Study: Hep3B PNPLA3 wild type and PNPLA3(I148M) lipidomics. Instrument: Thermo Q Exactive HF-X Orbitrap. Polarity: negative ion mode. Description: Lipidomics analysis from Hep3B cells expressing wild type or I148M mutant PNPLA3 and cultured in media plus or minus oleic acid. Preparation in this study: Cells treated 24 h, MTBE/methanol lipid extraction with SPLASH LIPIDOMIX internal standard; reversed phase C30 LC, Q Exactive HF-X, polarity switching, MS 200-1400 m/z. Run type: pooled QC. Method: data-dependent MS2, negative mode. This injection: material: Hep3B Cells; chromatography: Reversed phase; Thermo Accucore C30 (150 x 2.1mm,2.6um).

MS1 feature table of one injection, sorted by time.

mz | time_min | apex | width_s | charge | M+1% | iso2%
747.5729 | 15.87 | 3.1e4 | 7 | - | - | -
1399.8667 | 15.88 | 6.2e4 | 6 | - | - | -
1410.8915 | 15.88 | 5.0e4 | 5 | 1 | 45 | -
846.6003 | 15.89 | 1.2e5 | 6 | 1 | 63 | -
759.5945 | 15.89 | 5.3e4 | 5 | - | - | -
1130.6297 | 15.89 | 2.2e4 | 3 | - | - | -
815.6038 | 15.89 | 1.9e4 | 3 | - | - | -
221.8784 | 15.89 | 1.8e4 | 3 | - | - | -
746.6135 | 15.89 | 9.7e4 | 33 | - | - | -
746.5708 | 15.89 | 5.6e4 | 7 | - | - | -
453.4310 | 15.89 | 3.6e4 | 13 | - | - | -
1400.8694 | 15.90 | 4.8e4 | 5 | - | - | -
1165.9869 | 15.90 | 3.6e4 | 11 | - | - | -
692.6112 | 15.90 | 2.4e4 | 4 | - | - | -
299.9186 | 15.90 | 4.1e4 | 7 | - | - | -
1409.8872 | 15.91 | 6.1e4 | 4 | - | - | -
681.5789 | 15.91 | 3.1e4 | 5 | - | - | -
656.5573 | 15.91 | 2.0e4 | 3 | - | - | -
666.5954 | 15.91 | 8.0e4 | 5 | - | - | -
654.5596 | 15.91 | 4.8e4 | 6 | - | - | -
618.5827 | 15.91 | 4.8e4 | 5 | 1 | 51 | -
1120.7716 | 15.92 | 2.9e4 | 2 | - | - | -
1199.8047 | 15.92 | 2.9e4 | 3 | - | - | -
308.9974 | 15.92 | 2.1e4 | 7 | - | - | -
259.0008 | 15.92 | 2.0e4 | 5 | - | - | -
452.9223 | 15.92 | 1.6e4 | 2 | - | - | -
245.9831 | 15.92 | 1.5e4 | 3 | - | - | -
1065.9926 | 15.92 | 1.5e4 | 2 | - | - | -
830.6630 | 15.93 | 1.1e5 | 5 | - | - | -
248.9722 | 15.93 | 1.8e4 | 5 | - | - | -
782.6512 | 15.93 | 6.0e4 | 4 | - | - | -
239.1284 | 15.93 | 2.3e4 | 9 | - | - | -
896.6438 | 15.94 | 8.0e4 | 5 | 1 | 79 | -
1222.8035 | 15.94 | 5.5e4 | 5 | 1 | 70 | -
214.6057 | 15.94 | 5.4e4 | 4 | - | - | -
818.6288 | 15.94 | 4.5e4 | 6 | - | - | -
1189.7649 | 15.94 | 2.5e4 | 7 | 1 | 59 | -
778.5617 | 15.94 | 2.2e4 | 6 | - | - | -
481.4624 | 15.95 | 5.5e4 | 52 | - | - | -
1198.8044 | 15.95 | 2.9e4 | 5 | - | - | -
219.9834 | 15.95 | 2.0e4 | 5 | - | - | -
232.9859 | 15.95 | 1.5e4 | 4 | - | - | -
783.6543 | 15.95 | 3.3e4 | 4 | - | - | -
815.6042 | 15.95 | 2.1e4 | 13 | - | - | -
691.5684 | 15.95 | 1.8e4 | 2 | - | - | -
1265.9802 | 15.96 | 2.3e4 | 10 | - | - | -
214.6001 | 15.96 | 4.8e4 | 2 | - | - | -
239.9897 | 15.96 | 2.1e4 | 5 | - | - | -
219.1749 | 15.96 | 1.5e4 | 5 | - | - | -
871.6259 | 15.96 | 4.0e4 | 8 | - | - | -
1224.8104 | 15.96 | 1.9e4 | 3 | - | - | -
824.6178 | 15.96 | 4.6e4 | 5 | - | - | -
343.9948 | 15.96 | 1.8e4 | 3 | - | - | -
425.3998 | 15.96 | 1.7e4 | 5 | - | - | -
264.9344 | 15.96 | 1.4e4 | 4 | - | - | -
869.6464 | 15.97 | 2.8e4 | 13 | - | - | -
709.6464 | 15.97 | 1.9e4 | 7 | - | - | -
241.9958 | 15.97 | 1.6e4 | 2 | - | - | -
870.6218 | 15.98 | 7.3e4 | 11 | - | - | -
221.8782 | 15.98 | 1.9e4 | 5 | - | - | -
802.5589 | 15.98 | 1.8e4 | 6 | - | - | -
850.6233 | 15.99 | 6.7e4 | 6 | - | - | -
927.6693 | 15.99 | 1.8e4 | 3 | - | - | -
1065.9931 | 15.99 | 1.8e4 | 3 | - | - | -
482.4656 | 15.99 | 1.7e4 | 3 | - | - | -
259.0008 | 15.99 | 1.4e4 | 2 | - | - | -
834.6693 | 15.99 | 7.7e4 | 11 | - | - | -
888.6611 | 15.99 | 4.4e4 | 13 | - | - | -
769.5708 | 15.99 | 1.5e4 | 3 | - | - | -
452.9226 | 15.99 | 1.4e4 | 3 | - | - | -
862.6448 | 15.99 | 4.8e4 | 21 | - | - | -
777.6340 | 15.99 | 2.3e4 | 4 | - | - | -
581.5267 | 15.99 | 1.9e4 | 5 | - | - | -
302.8254 | 16.00 | 2.4e4 | 3 | - | - | -
840.5732 | 16.00 | 2.0e4 | 4 | - | - | -
801.6157 | 16.00 | 1.4e4 | 4 | - | - | -
806.5886 | 16.00 | 2.1e4 | 17 | - | - | -
731.6220 | 16.00 | 2.0e4 | 7 | - | - | -
446.9053 | 16.00 | 1.8e4 | 9 | - | - | -
209.0038 | 16.00 | 1.6e4 | 5 | - | - | -
899.6471 | 16.01 | 8.9e4 | 15 | 1 | 58 | -
868.6440 | 16.01 | 5.9e4 | 11 | - | - | -
874.6334 | 16.01 | 3.5e4 | 6 | - | - | -
858.6288 | 16.01 | 3.4e4 | 11 | - | - | -
747.6152 | 16.01 | 2.8e4 | 15 | - | - | -
1035.6226 | 16.01 | 2.8e4 | 10 | 1 | 55 | -
860.5912 | 16.01 | 1.9e4 | 5 | - | - | -
788.5448 | 16.01 | 1.7e4 | 21 | - | - | -
895.6627 | 16.02 | 2.1e4 | 16 | - | - | -
677.5447 | 16.02 | 2.1e4 | 32 | - | - | -
773.6449 | 16.02 | 2.6e4 | 12 | - | - | -
1163.7498 | 16.02 | 1.6e4 | 6 | - | - | -
835.6703 | 16.02 | 1.6e4 | 3 | - | - | -
276.9917 | 16.02 | 1.4e4 | 3 | - | - | -
884.6939 | 16.03 | 4.3e4 | 15 | - | - | -
826.6313 | 16.03 | 1.5e4 | 2 | - | - | -
887.6576 | 16.03 | 1.1e5 | 19 | - | - | -
967.6346 | 16.03 | 5.4e4 | 9 | 1 | 50 | -
894.6592 | 16.03 | 3.5e4 | 15 | - | - | -
302.8280 | 16.03 | 2.6e4 | 2 | - | - | -
214.6086 | 16.03 | 1.6e4 | 3 | - | - | -
875.6360 | 16.03 | 2.0e4 | 7 | - | - | -
701.5838 | 16.04 | 1.5e4 | 3 | - | - | -
782.6121 | 16.05 | 1.8e4 | 3 | - | - | -
772.6410 | 16.05 | 8.1e4 | 14 | - | - | -
249.9778 | 16.06 | 1.3e5 | 1 | - | - | -
207.9306 | 16.06 | 3.2e4 | 1 | - | - | -
961.6162 | 16.06 | 1.4e4 | 2 | - | - | -
883.6909 | 16.06 | 7.8e4 | 17 | - | - | -
918.6230 | 16.06 | 2.5e4 | 11 | 1 | 58 | -
778.5599 | 16.06 | 2.0e4 | 17 | - | - | -
1036.6266 | 16.06 | 1.8e4 | 3 | - | - | -
640.5886 | 16.06 | 1.8e4 | 4 | - | - | -
776.5449 | 16.07 | 2.3e4 | 3 | - | - | -
818.6299 | 16.07 | 1.7e4 | 1 | - | - | -
736.5850 | 16.07 | 1.8e4 | 3 | - | - | -
711.6336 | 16.07 | 1.7e4 | 4 | - | - | -
665.5919 | 16.07 | 1.5e4 | 3 | - | - | -
214.5975 | 16.08 | 3.1e4 | 3 | - | - | -
778.6181 | 16.08 | 2.9e4 | 5 | 1 | 71 | -
313.0782 | 16.08 | 1.7e4 | 12 | - | - | -
510.4974 | 16.08 | 1.5e4 | 2 | - | - | -
710.6299 | 16.08 | 2.8e4 | 4 | - | - | -
732.5764 | 16.08 | 2.6e4 | 5 | 1 | 49 | -
673.4813 | 16.08 | 1.9e4 | 20 | - | - | -
202.9390 | 16.08 | 1.4e4 | 6 | - | - | -
211.0971 | 16.09 | 1.6e4 | 12 | - | - | -
304.9138 | 16.10 | 1.6e4 | 3 | - | - | -
343.9947 | 16.10 | 1.6e4 | 7 | - | - | -
937.6737 | 16.12 | 2.1e4 | 10 | - | - | -
834.6224 | 16.12 | 8.3e4 | 16 | 1 | 49 | -
705.5761 | 16.12 | 6.5e4 | 10 | - | - | -
219.1750 | 16.12 | 1.6e4 | 12 | - | - | -
846.6148 | 16.13 | 2.3e4 | 9 | - | - | -
781.6071 | 16.13 | 2.2e4 | 20 | - | - | -
678.5505 | 16.13 | 1.4e4 | 5 | - | - | -
769.5709 | 16.13 | 1.7e4 | 21 | - | - | -
844.6069 | 16.14 | 1.1e5 | 12 | - | - | -
637.5886 | 16.14 | 6.9e4 | 9 | 1 | 51 | -
670.5739 | 16.14 | 1.4e4 | 3 | - | - | -
792.5878 | 16.14 | 2.8e4 | 6 | - | - | -
760.6075 | 16.14 | 1.5e4 | 2 | - | - | -
859.6329 | 16.14 | 1.4e4 | 5 | - | - | -
1452.8601 | 16.15 | 3.4e4 | 4 | - | - | -
692.6189 | 16.15 | 1.8e4 | 6 | - | - | -
786.6017 | 16.15 | 1.4e4 | 6 | - | - | -
1337.8678 | 16.15 | 4.8e4 | 5 | 1 | 83 | 29
632.5987 | 16.15 | 2.7e4 | 4 | 1 | 36 | -
221.9989 | 16.15 | 1.4e4 | 8 | - | - | -
845.6104 | 16.16 | 5.5e4 | 13 | - | - | -
706.5798 | 16.16 | 2.9e4 | 10 | - | - | -
669.5789 | 16.16 | 2.3e4 | 3 | - | - | -
831.6954 | 16.16 | 2.0e4 | 2 | - | - | -
581.5267 | 16.16 | 1.4e4 | 11 | - | - | -
1451.8579 | 16.16 | 4.0e4 | 5 | - | - | -
1004.7252 | 16.16 | 2.6e4 | 4 | 1 | 59 | -
695.5942 | 16.16 | 2.3e4 | 5 | - | - | -
218.8774 | 16.16 | 1.9e4 | 16 | - | - | -
1453.8654 | 16.16 | 1.5e4 | 5 | - | - | -
793.5916 | 16.16 | 2.2e4 | 6 | - | - | -
668.5755 | 16.17 | 4.8e4 | 5 | - | - | -
825.6169 | 16.17 | 3.6e4 | 5 | - | - | -
802.5603 | 16.17 | 2.3e4 | 6 | - | - | -
341.0038 | 16.17 | 1.8e4 | 12 | - | - | -
836.6288 | 16.17 | 1.8e4 | 8 | - | - | -
1029.8728 | 16.17 | 1.4e4 | 7 | - | - | -
936.6701 | 16.18 | 3.4e4 | 11 | - | - | -
221.8783 | 16.18 | 2.3e4 | 20 | - | - | -
302.8344 | 16.18 | 2.2e4 | 6 | - | - | -
649.5131 | 16.18 | 1.4e4 | 4 | - | - | -
890.5886 | 16.18 | 2.9e4 | 4 | - | - | -
219.9834 | 16.18 | 2.2e4 | 4 | - | - | -
224.8799 | 16.19 | 2.3e4 | 16 | - | - | -
709.6166 | 16.19 | 2.0e4 | 3 | - | - | -
227.9814 | 16.19 | 1.9e4 | 2 | - | - | -
662.6091 | 16.19 | 1.7e4 | 5 | - | - | -
777.6030 | 16.19 | 1.6e4 | 2 | - | - | -
923.6629 | 16.19 | 2.3e4 | 4 | 1 | 40 | -
808.6667 | 16.19 | 2.0e4 | 6 | - | - | -
843.5925 | 16.19 | 1.7e4 | 17 | - | - | -
776.6020 | 16.20 | 3.9e4 | 4 | - | - | -
708.6147 | 16.20 | 3.9e4 | 3 | - | - | -
259.0009 | 16.20 | 1.6e4 | 13 | - | - | -
831.5887 | 16.20 | 1.9e4 | 4 | - | - | -
1096.8558 | 16.20 | 1.8e4 | 10 | - | - | -
871.6252 | 16.20 | 1.6e4 | 4 | - | - | -
860.5917 | 16.20 | 1.5e4 | 7 | - | - | -
922.6600 | 16.21 | 3.9e4 | 5 | - | - | -
241.9958 | 16.21 | 1.5e4 | 4 | - | - | -
486.9962 | 16.21 | 1.5e4 | 4 | - | - | -
763.6033 | 16.21 | 1.4e4 | 16 | - | - | -
1150.7840 | 16.22 | 2.1e4 | 3 | - | - | -
678.5511 | 16.22 | 1.4e4 | 4 | - | - | -
1095.8529 | 16.22 | 2.1e4 | 22 | - | - | -
848.6168 | 16.23 | 5.0e4 | 6 | - | - | -
1208.8156 | 16.23 | 4.2e4 | 5 | 1 | 37 | -
238.9316 | 16.23 | 1.9e4 | 8 | - | - | -
1207.8125 | 16.24 | 9.7e4 | 5 | - | - | -
496.4812 | 16.25 | 1.9e4 | 4 | - | - | -
831.5917 | 16.25 | 1.6e4 | 12 | - | - | -
696.6148 | 16.27 | 1.8e4 | 5 | - | - | -
760.6082 | 16.28 | 2.3e4 | 4 | - | - | -
302.8317 | 16.28 | 1.9e4 | 2 | - | - | -
715.6131 | 16.28 | 1.5e4 | 13 | - | - | -
764.6027 | 16.28 | 2.7e4 | 4 | - | - | -
774.5932 | 16.28 | 1.9e4 | 8 | - | - | -
806.5878 | 16.28 | 1.4e4 | 3 | - | - | -
227.9816 | 16.28 | 1.4e4 | 4 | - | - | -
692.6199 | 16.28 | 1.9e4 | 4 | - | - | -
1307.8559 | 16.29 | 1.4e4 | 6 | 1 | 61 | -
747.6154 | 16.30 | 2.7e4 | 16 | - | - | -
815.6040 | 16.31 | 2.0e4 | 14 | - | - | -
994.6537 | 16.31 | 2.0e4 | 11 | - | - | -
302.8274 | 16.32 | 2.0e4 | 3 | - | - | -
1129.6243 | 16.32 | 1.5e4 | 3 | - | - | -
925.6630 | 16.32 | 6.8e4 | 15 | 1 | 65 | -
861.6952 | 16.32 | 4.2e4 | 11 | 1 | 32 | -
719.5858 | 16.32 | 1.9e4 | 25 | - | - | -
313.0782 | 16.33 | 1.6e4 | 4 | - | - | -
241.9959 | 16.33 | 1.5e4 | 7 | - | - | -
868.6880 | 16.34 | 2.6e4 | 5 | 1 | 64 | -
927.6740 | 16.34 | 2.2e4 | 10 | - | - | -
797.6550 | 16.34 | 1.1e5 | 12 | 1 | 57 | 27
720.5757 | 16.34 | 7.6e4 | 8 | 1 | 58 | -
912.6693 | 16.34 | 2.0e4 | 28 | - | - | -
302.8323 | 16.34 | 1.7e4 | 1 | - | - | -
704.6203 | 16.35 | 4.3e4 | 4 | 1 | 48 | -
652.5886 | 16.35 | 1.0e5 | 9 | 1 | 46 | 15
772.6109 | 16.35 | 1.7e4 | 2 | - | - | -
214.5970 | 16.36 | 2.6e4 | 3 | - | - | -
302.8261 | 16.36 | 1.6e4 | 2 | - | - | -
894.6206 | 16.36 | 1.8e4 | 13 | - | - | -
993.6506 | 16.37 | 3.3e4 | 13 | - | - | -
710.6299 | 16.37 | 1.5e4 | 3 | 1 | 61 | -
249.9778 | 16.37 | 7.3e4 | 2 | - | - | -
207.9307 | 16.37 | 1.6e4 | 6 | - | - | -
1034.7363 | 16.39 | 5.2e4 | 6 | - | - | -
1061.6372 | 16.40 | 2.1e4 | 12 | - | - | -
1036.7424 | 16.40 | 1.5e4 | 6 | - | - | -
1035.7400 | 16.41 | 3.5e4 | 6 | - | - | -
858.6294 | 16.42 | 1.8e4 | 2 | - | - | -
850.6332 | 16.43 | 3.2e4 | 6 | - | - | -
983.8398 | 16.43 | 2.5e4 | 7 | - | - | -
1051.8269 | 16.43 | 1.5e4 | 5 | 1 | 94 | -
1222.8221 | 16.44 | 1.7e4 | 4 | - | - | -
666.6043 | 16.44 | 1.4e4 | 3 | - | - | -
786.6020 | 16.44 | 1.4e4 | 2 | - | - | -
851.6370 | 16.45 | 1.9e4 | 6 | - | - | -
984.8430 | 16.45 | 1.7e4 | 4 | - | - | -
207.9306 | 16.45 | 1.5e4 | 3 | - | - | -
779.5467 | 16.45 | 4.1e4 | 4 | 1 | 59 | -
1221.8196 | 16.45 | 1.9e4 | 6 | - | - | -
425.3999 | 16.46 | 1.5e4 | 11 | - | - | -
710.5607 | 16.46 | 1.8e4 | 4 | - | - | -
1250.7864 | 16.47 | 2.7e4 | 3 | - | - | -
712.5629 | 16.47 | 2.5e4 | 4 | - | - | -
262.9760 | 16.47 | 2.0e4 | 9 | - | - | -
1135.7910 | 16.47 | 4.5e4 | 4 | - | - | -
812.6182 | 16.47 | 3.2e4 | 6 | - | - | -
1317.7700 | 16.47 | 2.8e4 | 5 | - | - | -
1170.7639 | 16.47 | 2.6e4 | 4 | - | - | -
1384.7526 | 16.48 | 1.8e4 | 4 | - | - | -
714.6244 | 16.48 | 1.5e4 | 5 | - | - | -
831.6089 | 16.48 | 3.4e4 | 4 | - | - | -
214.5940 | 16.48 | 2.5e4 | 5 | - | - | -
227.9816 | 16.48 | 1.7e4 | 2 | - | - | -
1134.7867 | 16.48 | 7.2e4 | 6 | - | - | -
1171.7684 | 16.48 | 2.0e4 | 5 | 1 | 74 | -
239.9898 | 16.48 | 1.6e4 | 8 | - | - | -
1318.7722 | 16.48 | 1.4e4 | 3 | - | - | -
871.6913 | 16.49 | 1.1e5 | 14 | - | - | -
209.1541 | 16.49 | 1.4e4 | 7 | - | - | -
1136.7954 | 16.49 | 1.6e4 | 6 | - | - | -
248.9721 | 16.49 | 1.6e4 | 14 | - | - | -
302.8253 | 16.50 | 1.4e4 | 2 | - | - | -
1248.7797 | 16.50 | 7.9e4 | 4 | 1 | 76 | -
872.6945 | 16.50 | 6.0e4 | 16 | - | - | -
693.5679 | 16.50 | 5.7e4 | 5 | 1 | 52 | -
1316.7670 | 16.50 | 3.4e4 | 4 | - | - | -
805.5620 | 16.51 | 5.1e4 | 4 | 1 | 48 | -
760.6077 | 16.51 | 3.0e4 | 4 | - | - | -
239.1285 | 16.51 | 2.2e4 | 9 | - | - | -
496.4817 | 16.51 | 1.8e4 | 3 | - | - | -
737.5754 | 16.51 | 8.3e4 | 5 | 1 | 46 | -
834.6783 | 16.51 | 3.9e4 | 16 | - | - | -
761.6094 | 16.52 | 1.8e4 | 4 | - | - | -
692.6200 | 16.52 | 7.5e4 | 4 | 1 | 48 | 14
910.6590 | 16.53 | 2.8e4 | 6 | - | - | -
214.5979 | 16.53 | 2.9e4 | 6 | - | - | -
455.4104 | 16.53 | 1.4e4 | 4 | - | - | -
249.9635 | 16.54 | 3.2e4 | 10 | - | - | -
796.6683 | 16.54 | 1.6e4 | 6 | - | - | -
668.5777 | 16.54 | 2.3e4 | 3 | - | - | -
686.5469 | 16.54 | 1.9e4 | 5 | - | - | -
632.5986 | 16.55 | 2.1e4 | 4 | - | - | -
302.8292 | 16.55 | 1.7e4 | 3 | - | - | -
754.5344 | 16.55 | 1.6e4 | 5 | - | - | -
875.7025 | 16.56 | 2.3e4 | 4 | 1 | 32 | -
641.5362 | 16.56 | 1.6e4 | 4 | - | - | -
746.5916 | 16.56 | 7.8e4 | 4 | 1 | 54 | 22
685.5434 | 16.56 | 4.5e4 | 4 | - | - | -
753.5315 | 16.56 | 3.6e4 | 5 | - | - | -
873.6977 | 16.56 | 2.3e4 | 7 | - | - | -
348.9539 | 16.56 | 1.6e4 | 6 | - | - | -
680.6140 | 16.57 | 4.1e4 | 5 | - | - | -
874.6995 | 16.57 | 4.2e4 | 4 | - | - | -
898.6994 | 16.57 | 2.3e4 | 4 | 1 | 49 | -
667.5519 | 16.58 | 2.3e4 | 4 | - | - | -
711.5594 | 16.58 | 4.7e4 | 5 | - | - | -
779.5466 | 16.59 | 3.5e4 | 5 | 1 | 59 | -
681.6205 | 16.59 | 1.6e4 | 4 | - | - | -
730.5763 | 16.60 | 2.7e4 | 5 | 1 | 48 | -
232.9862 | 16.61 | 2.3e4 | 15 | - | - | -
756.5914 | 16.64 | 6.9e4 | 6 | - | - | -
825.6218 | 16.64 | 2.4e4 | 6 | - | - | -
214.5937 | 16.65 | 1.8e4 | 4 | - | - | -
824.6176 | 16.65 | 3.9e4 | 6 | - | - | -
769.5706 | 16.65 | 1.4e4 | 4 | - | - | -
787.6059 | 16.66 | 1.6e4 | 5 | - | - | -
1095.8531 | 16.66 | 1.4e4 | 6 | - | - | -
757.5950 | 16.68 | 3.8e4 | 5 | - | - | -
859.5873 | 16.68 | 1.9e4 | 17 | - | - | -
446.9055 | 16.68 | 2.6e4 | 9 | - | - | -
719.5862 | 16.68 | 1.9e4 | 8 | - | - | -
843.5929 | 16.68 | 1.6e4 | 6 | - | - | -
624.5932 | 16.69 | 4.0e4 | 5 | 1 | 57 | -
1365.9718 | 16.69 | 1.7e4 | 2 | - | - | -
701.5835 | 16.69 | 1.7e4 | 4 | - | - | -
239.9896 | 16.69 | 1.7e4 | 2 | - | - | -
666.6011 | 16.69 | 3.0e4 | 6 | - | - | -
728.6414 | 16.70 | 3.8e4 | 4 | 1 | 35 | -
214.1345 | 16.70 | 1.8e4 | 7 | - | - | -
581.5273 | 16.70 | 1.7e4 | 3 | - | - | -
648.6210 | 16.71 | 3.8e4 | 4 | - | - | -
848.6173 | 16.71 | 3.2e4 | 6 | - | - | -
209.0037 | 16.71 | 1.8e4 | 4 | - | - | -
339.1998 | 16.71 | 1.8e4 | 8 | - | - | -
302.8257 | 16.71 | 2.6e4 | 5 | - | - | -
740.5969 | 16.72 | 4.1e4 | 5 | - | - | -
302.8342 | 16.72 | 3.3e4 | 4 | - | - | -
1020.7481 | 16.72 | 3.3e4 | 5 | - | - | -
736.6455 | 16.72 | 2.1e4 | 5 | - | - | -
527.4668 | 16.72 | 1.5e4 | 4 | - | - | -
214.5981 | 16.72 | 5.7e4 | 5 | - | - | -
860.5961 | 16.72 | 3.3e4 | 6 | - | - | -
808.6045 | 16.72 | 3.2e4 | 5 | - | - | -
687.3401 | 16.72 | 2.4e4 | 4 | - | - | -
697.9605 | 16.72 | 2.2e4 | 4 | - | - | -
330.9999 | 16.72 | 2.0e4 | 6 | - | - | -
744.6122 | 16.73 | 8.4e4 | 4 | - | - | -
378.9183 | 16.73 | 4.6e4 | 15 | - | - | -
778.6566 | 16.73 | 2.4e4 | 4 | - | - | -
647.6172 | 16.73 | 1.2e5 | 5 | - | - | -
214.5945 | 16.73 | 6.7e4 | 3 | - | - | -
761.6515 | 16.73 | 2.9e4 | 5 | - | - | -
805.5793 | 16.73 | 2.9e4 | 14 | - | - | -
741.6002 | 16.73 | 2.4e4 | 6 | - | - | -
743.5946 | 16.73 | 2.2e4 | 3 | - | - | -
914.6663 | 16.73 | 1.9e4 | 13 | - | - | -
654.6047 | 16.73 | 1.5e4 | 2 | - | - | -
786.6021 | 16.73 | 5.0e4 | 6 | - | - | -
831.5945 | 16.73 | 2.3e4 | 3 | - | - | -
833.6110 | 16.73 | 1.8e4 | 4 | - | - | -
1018.7415 | 16.74 | 1.1e5 | 5 | 1 | 70 | -
847.6819 | 16.74 | 9.7e4 | 14 | - | - | -
858.6287 | 16.74 | 2.3e4 | 7 | - | - | -
308.9976 | 16.74 | 2.0e4 | 3 | - | - | -
785.6536 | 16.75 | 5.1e4 | 13 | 1 | 56 | -
677.5450 | 16.75 | 1.8e4 | 4 | - | - | -
913.6631 | 16.75 | 3.9e4 | 10 | - | - | -
551.5406 | 16.75 | 2.6e4 | 2 | - | - | -
339.1997 | 16.75 | 2.5e4 | 3 | - | - | -
747.6152 | 16.76 | 2.9e4 | 30 | - | - | -
1029.8692 | 16.76 | 2.2e4 | 6 | - | - | -
239.1285 | 16.76 | 1.9e4 | 2 | - | - | -
239.9897 | 16.76 | 2.1e4 | 2 | - | - | -
761.5701 | 16.76 | 1.6e4 | 2 | - | - | -
836.6171 | 16.77 | 5.7e4 | 5 | 1 | 57 | -
1079.8576 | 16.77 | 5.7e4 | 5 | - | - | -
925.6630 | 16.77 | 1.6e4 | 4 | - | - | -
1011.8708 | 16.77 | 8.9e4 | 5 | 1 | 88 | -
302.8309 | 16.77 | 1.9e4 | 1 | - | - | -
209.0037 | 16.77 | 1.6e4 | 6 | - | - | -
799.6085 | 16.77 | 1.5e4 | 6 | - | - | -
874.6905 | 16.78 | 2.1e4 | 5 | - | - | -
1081.8644 | 16.78 | 1.7e4 | 3 | - | - | -
981.6505 | 16.78 | 1.9e4 | 8 | - | - | -
1059.8904 | 16.78 | 1.5e4 | 4 | 1 | 65 | -
848.6851 | 16.79 | 2.4e4 | 15 | - | - | -
1001.8418 | 16.79 | 1.6e4 | 3 | - | - | -
1125.8491 | 16.79 | 1.6e4 | 3 | 1 | 79 | -
872.6840 | 16.79 | 1.2e5 | 5 | 1 | 60 | -
827.6814 | 16.79 | 1.8e4 | 5 | - | - | -
1080.8616 | 16.80 | 4.4e4 | 5 | - | - | -
826.6771 | 16.81 | 3.0e4 | 5 | - | - | -
991.9017 | 16.82 | 2.1e4 | 5 | - | - | -
940.6705 | 16.82 | 1.7e4 | 4 | - | - | -
723.5932 | 16.83 | 2.5e4 | 4 | 1 | 65 | 26
1182.8089 | 16.84 | 1.7e4 | 5 | 1 | 69 | -
758.6069 | 16.85 | 2.9e4 | 6 | - | - | -
